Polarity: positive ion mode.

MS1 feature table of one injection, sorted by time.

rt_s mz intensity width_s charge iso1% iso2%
924 113.968 2.6e1 15 - - -
924 529.421 1.0e1 4 - - -
924 576.556 4.9e1 9 - - -
924 186.986 4.3e1 4 - - -
924 620.617 4.3e1 10 - - -
924 674.659 2.8e1 3 - - -
924 146.984 2.3e1 7 - - -
924 654.587 1.1e1 5 - - -
924 478.457 8.1e0 5 - - -
925 619.593 1.8e1 7 - - -
925 601.541 1.6e1 5 - - -
925 207.018 8.1e0 4 - - -
925 580.574 4.5e1 2 - - -
925 508.496 2.9e1 3 - - -
925 646.635 2.6e1 3 - - -
925 546.513 2.4e1 9 - - -
925 631.596 1.6e1 4 - - -
925 698.655 1.3e1 5 - - -
925 456.463 1.2e1 3 - - -
925 224.993 9.1e0 5 - - -
926 510.503 4.2e1 10 - - -
926 565.539 2.9e1 7 - - -
926 401.285 2.0e1 4 - - -
926 542.567 1.8e1 8 - - -
926 245.883 4.5e1 7 - - -
926 608.613 3.7e1 4 - - -
926 537.516 2.8e1 8 - - -
926 609.615 2.4e1 7 - - -
926 525.521 2.1e1 11 - - -
926 528.550 1.7e1 6 1 44 -
926 523.514 1.7e1 5 - - -
926 167.991 1.7e1 18 - - -
926 494.809 1.6e1 13 - - -
926 244.892 1.5e1 8 - - -
926 712.692 1.0e1 5 - - -
927 634.624 3.8e1 7 - - -
927 512.515 3.4e1 4 - - -
927 568.583 3.2e1 15 - - -
927 453.785 2.5e1 8 - - -
927 511.513 1.9e1 8 - - -
